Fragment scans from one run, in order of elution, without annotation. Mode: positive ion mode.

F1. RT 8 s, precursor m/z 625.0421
>50% | 622.029
15-50% | 623.032
<15% | 477.989 / 540.006

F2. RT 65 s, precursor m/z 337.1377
>50% | 180.063
15-50% | 182.081
<15% | 162.080 / 181.066 / 198.074

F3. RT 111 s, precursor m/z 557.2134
>50% | 158.096 / 214.087 / 231.112
15-50% | 159.099 / 188.069 / 232.113
<15% | 130.066 / 143.071 / 168.078 / 169.088 / 196.077 / 215.087 / 216.091

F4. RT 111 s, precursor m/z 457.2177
>50% | 455.150
15-50% | 280.120 / 373.176
<15% | 121.062 / 136.076 / 158.096 / 194.084 / 214.086 / 231.110 / 262.110 / 374.180 / 403.184 / 421.197 / 439.198

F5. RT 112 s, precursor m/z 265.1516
>50% | 145.028 / 177.055
15-50% | 117.034 / 149.060
<15% | 89.039 / 146.031 / 178.059

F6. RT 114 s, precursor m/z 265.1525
>50% | 145.028 / 177.054
15-50% | 117.034 / 149.061
<15% | 134.037 / 178.061

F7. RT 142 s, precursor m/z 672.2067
>50% | 268.049 / 286.060 / 461.123
15-50% | 443.113 / 462.127
<15% | 240.055 / 250.039 / 269.052 / 287.063 / 399.123 / 444.117

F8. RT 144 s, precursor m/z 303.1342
>50% | 195.092
15-50% | 285.121
<15% | 166.088 / 196.096 / 207.090 / 267.114 / 286.127 / 303.137

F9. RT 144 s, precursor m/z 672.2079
>50% | 268.050 / 286.060 / 461.123
15-50% | 443.113 / 462.125
<15% | 240.054 / 250.038 / 269.052 / 287.062 / 444.115

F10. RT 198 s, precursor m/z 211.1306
>50% | 167.060
15-50% | 140.049 / 185.071 / 211.132

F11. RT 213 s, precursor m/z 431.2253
>50% | 429.208 / 431.225
<15% | 130.052 / 142.049 / 182.079 / 192.065 / 238.070 / 249.147 / 251.160 / 267.158 / 269.175

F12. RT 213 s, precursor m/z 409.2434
>50% | 125.097
15-50% | 211.169
<15% | 105.069 / 126.100 / 127.106 / 135.114 / 139.072 / 193.160 / 197.125 / 229.188 / 344.203

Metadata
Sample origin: Solanum lycopersicum
Acquired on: maXis
Preparation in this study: Ethanol-water (19:1) extraction of frozen solid tomato; C18 reverse-phase UHPLC on Bruker maXis Impact, positive ESI, MS and MS/MS.
This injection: organic: yes; method: C18 reverse phase, positive ESI, maXis Impact; material: tomato fruit; setting: Grocery Store; treatment: sundried; strain: cherry tomato; extract: ethanol-water (19:1)
Project: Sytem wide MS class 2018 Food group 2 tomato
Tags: tomato, food, GFOP
MassIVE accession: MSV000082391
